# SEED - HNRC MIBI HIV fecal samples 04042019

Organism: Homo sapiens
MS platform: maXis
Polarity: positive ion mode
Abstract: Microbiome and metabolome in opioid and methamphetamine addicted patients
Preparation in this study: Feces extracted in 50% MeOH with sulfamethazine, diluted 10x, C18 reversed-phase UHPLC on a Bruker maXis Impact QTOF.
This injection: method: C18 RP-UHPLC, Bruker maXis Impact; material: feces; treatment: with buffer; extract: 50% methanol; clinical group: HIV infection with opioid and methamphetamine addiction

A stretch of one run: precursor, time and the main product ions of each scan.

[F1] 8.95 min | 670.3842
233.1948 : 43, 277.2211 : 60, 407.2047 : 25, 451.2296 : 26, 493.3120 : 30, 537.3364 : 31, 581.3637 : 34, 638.3828 : 158, 638.8926 : 104, 639.3959 : 64, 667.3970 : 30, 667.8682 : 29, 668.8832 : 51, 670.3809 : 1000

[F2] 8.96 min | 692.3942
133.0853 : 45, 157.1223 : 41, 229.1633 : 52, 245.1541 : 47, 337.2584 : 81, 355.2647 : 1000, 356.2676 : 304, 373.2740 : 104, 451.2269 : 44, 660.4054 : 83, 660.8953 : 84, 692.3940 : 406

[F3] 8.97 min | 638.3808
119.0865 : 11, 121.0670 : 30, 147.0826 : 14, 159.1131 : 9, 233.1900 : 22, 242.8476 : 11, 277.2173 : 30, 407.1989 : 11, 495.2552 : 10, 581.3653 : 14, 601.3624 : 13, 635.1470 : 19, 636.1481 : 11, 638.3817 : 1000

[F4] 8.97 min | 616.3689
121.0656 : 24, 133.0857 : 12, 233.1919 : 14, 351.9603 : 11, 373.9636 : 10, 393.9682 : 25, 415.9743 : 11, 455.9872 : 22, 475.9950 : 29, 477.9860 : 21, 540.0082 : 74, 558.0142 : 25, 579.3456 : 11, 616.3687 : 1000

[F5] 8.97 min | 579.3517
165.0918 : 38, 579.3499 : 1000

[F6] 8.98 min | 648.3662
121.0646 : 26, 133.0878 : 21, 233.1898 : 36, 277.2174 : 37, 449.2816 : 22, 537.3417 : 32, 581.3620 : 40, 616.3638 : 68, 616.8820 : 65, 625.3962 : 21, 626.3842 : 19, 646.3627 : 38, 646.8632 : 25, 648.3666 : 1000

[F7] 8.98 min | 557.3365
184.8863 : 26, 233.1911 : 16, 346.7932 : 16, 557.3380 : 1000

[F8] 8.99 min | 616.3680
233.1874 : 15, 329.9597 : 16, 331.9550 : 24, 363.1780 : 15, 393.9704 : 36, 413.9787 : 26, 415.9802 : 19, 451.2203 : 16, 455.9917 : 19, 475.9989 : 35, 477.9900 : 66, 540.0067 : 155, 558.0131 : 56, 616.3677 : 1000

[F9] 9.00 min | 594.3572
163.1150 : 10, 165.0938 : 8, 184.8886 : 11, 233.1653 : 8, 233.1935 : 17, 277.2236 : 9, 346.7861 : 13, 537.3553 : 11, 538.2939 : 8, 581.3655 : 11, 594.3561 : 1000

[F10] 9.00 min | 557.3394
184.8899 : 62, 242.8481 : 46, 557.3378 : 1000

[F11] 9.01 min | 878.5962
254.2111 : 16, 255.2123 : 10, 298.2356 : 6, 858.6392 : 7, 874.5835 : 13, 878.5962 : 1000

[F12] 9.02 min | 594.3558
80.9495 : 24, 121.0616 : 16, 184.8916 : 11, 236.2372 : 11, 242.8502 : 18, 277.2165 : 11, 363.1765 : 13, 537.3376 : 17, 581.3566 : 14, 594.3549 : 1000

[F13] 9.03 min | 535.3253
80.9478 : 44, 184.8915 : 72, 242.8529 : 39, 281.2933 : 89, 282.2811 : 152, 299.3040 : 39, 300.8071 : 48, 495.3018 : 377, 496.3027 : 158, 532.3857 : 41, 533.3802 : 43, 535.3228 : 1000

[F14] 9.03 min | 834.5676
834.5698 : 1000

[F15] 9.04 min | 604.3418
89.0634 : 30, 121.0657 : 33, 184.8883 : 49, 277.2125 : 32, 284.8164 : 32, 449.2792 : 35, 572.8627 : 47, 581.3742 : 57, 601.8300 : 34, 602.3746 : 31, 604.3423 : 1000

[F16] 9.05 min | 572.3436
80.9479 : 27, 184.8898 : 20, 242.8471 : 23, 277.2194 : 21, 407.2030 : 18, 537.2943 : 17, 537.3361 : 21, 572.3431 : 1000

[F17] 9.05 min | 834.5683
254.2160 : 13, 256.8191 : 8, 361.2332 : 13, 834.5696 : 1000

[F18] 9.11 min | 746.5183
184.0732 : 6, 746.5173 : 1000

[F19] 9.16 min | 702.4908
431.2916 : 5, 449.2954 : 7, 702.4908 : 1000

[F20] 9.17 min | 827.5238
117.0917 : 21, 133.0867 : 26, 827.5281 : 1000

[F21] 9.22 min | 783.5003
140.0720 : 37, 196.8638 : 33, 242.8455 : 36, 783.5019 : 1000

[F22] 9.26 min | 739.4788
164.9216 : 107, 216.9221 : 45, 400.7340 : 59, 474.3373 : 39, 739.4785 : 1000

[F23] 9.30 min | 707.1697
184.8941 : 21, 223.0634 : 38, 224.0596 : 20, 301.0547 : 22, 355.0742 : 58, 356.0659 : 21, 357.0664 : 81, 361.0303 : 42, 707.1683 : 1000

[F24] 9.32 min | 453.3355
184.8898 : 218, 187.0376 : 1000, 188.0381 : 79, 242.8547 : 45, 450.2909 : 420, 451.2931 : 104, 453.3340 : 96

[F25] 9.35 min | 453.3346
184.8891 : 200, 187.0375 : 1000, 188.0406 : 142, 270.3211 : 76, 450.2894 : 462, 451.2884 : 92, 453.3323 : 174

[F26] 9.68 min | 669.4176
242.8493 : 17, 284.8169 : 21, 342.7776 : 22, 355.2639 : 41, 356.2668 : 20, 669.4200 : 1000

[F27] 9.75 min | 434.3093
167.0718 : 25, 184.8901 : 47, 434.3100 : 1000

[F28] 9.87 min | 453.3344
184.8909 : 67, 187.0377 : 1000, 188.0434 : 84, 450.2916 : 253, 451.2901 : 56, 453.3337 : 105

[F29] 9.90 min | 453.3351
90.9764 : 61, 184.8875 : 68, 187.0372 : 1000, 188.0403 : 102, 270.3138 : 48, 450.2921 : 348, 451.2893 : 131, 453.3347 : 95

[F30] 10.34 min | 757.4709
226.9504 : 30, 699.4924 : 114, 700.4946 : 67, 757.4705 : 1000

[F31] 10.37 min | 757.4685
699.4876 : 66, 700.4896 : 55, 753.7646 : 34, 757.4714 : 1000

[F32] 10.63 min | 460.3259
90.9804 : 48, 158.9641 : 34, 194.0295 : 153, 195.0350 : 102, 196.0388 : 32, 457.3184 : 34, 460.3254 : 1000

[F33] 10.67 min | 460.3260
90.9797 : 58, 184.8909 : 39, 194.0282 : 177, 195.0339 : 74, 457.3089 : 33, 460.3246 : 1000

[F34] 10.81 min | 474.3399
208.0427 : 118, 209.0460 : 37, 471.3307 : 136, 472.3210 : 59, 474.3412 : 1000

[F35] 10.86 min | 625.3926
477.9910 : 44, 540.0071 : 115, 622.0289 : 1000, 623.0320 : 257, 625.3921 : 719

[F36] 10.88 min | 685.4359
685.4365 : 1000

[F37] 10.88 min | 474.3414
208.0427 : 142, 209.0519 : 56, 259.0984 : 15, 471.3398 : 27, 472.3283 : 22, 474.3411 : 1000

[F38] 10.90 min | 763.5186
101.0724 : 1000, 701.5121 : 128, 702.5062 : 132, 760.4872 : 54

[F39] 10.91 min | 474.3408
90.9790 : 8, 208.0435 : 151, 209.0500 : 65, 210.0529 : 7, 211.0450 : 10, 471.3301 : 16, 472.3356 : 8, 474.3413 : 1000

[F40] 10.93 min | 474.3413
208.0439 : 142, 209.0500 : 65, 210.0438 : 7, 474.3408 : 1000

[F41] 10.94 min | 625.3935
393.9708 : 45, 475.9967 : 42, 477.9913 : 49, 540.0068 : 143, 558.0234 : 42, 622.0298 : 1000, 623.0301 : 251, 625.3931 : 740

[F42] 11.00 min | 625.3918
475.9955 : 42, 477.9899 : 53, 540.0070 : 126, 622.0287 : 1000, 623.0323 : 208, 625.3927 : 675

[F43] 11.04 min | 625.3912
475.9959 : 45, 477.9905 : 67, 540.0071 : 137, 541.0088 : 48, 558.0142 : 53, 622.0279 : 1000, 623.0316 : 292, 625.3917 : 914

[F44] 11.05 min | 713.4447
226.9658 : 15, 444.3385 : 15, 474.3417 : 27, 642.5250 : 14, 713.4442 : 1000

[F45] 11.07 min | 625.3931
393.9762 : 48, 477.9868 : 49, 540.0051 : 121, 558.0159 : 47, 622.0286 : 918, 623.0301 : 284, 625.3932 : 1000

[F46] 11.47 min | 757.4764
757.2585 : 26, 757.3881 : 33, 757.4711 : 1000

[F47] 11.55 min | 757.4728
755.6438 : 25, 757.4695 : 1000

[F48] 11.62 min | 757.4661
756.9999 : 34, 757.4686 : 1000, 757.7735 : 24

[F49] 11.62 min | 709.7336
177.1171 : 110, 474.3371 : 775, 475.3447 : 105, 707.1739 : 265, 708.1661 : 157, 709.7327 : 1000

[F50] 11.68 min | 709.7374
474.3405 : 708, 475.3504 : 143, 691.4750 : 85, 706.5057 : 102, 707.1730 : 264, 707.4977 : 88, 708.1632 : 163, 709.7327 : 1000

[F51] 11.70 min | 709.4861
277.2143 : 237, 474.3429 : 1000, 475.3459 : 185, 625.3986 : 169, 707.1616 : 464, 709.4887 : 855

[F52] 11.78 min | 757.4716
757.0085 : 107, 757.2574 : 48, 757.4673 : 1000

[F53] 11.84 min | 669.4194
669.4182 : 1000

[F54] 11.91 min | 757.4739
757.2596 : 63, 757.3030 : 40, 757.4689 : 1000

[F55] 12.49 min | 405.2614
403.2498 : 55, 405.2634 : 1000
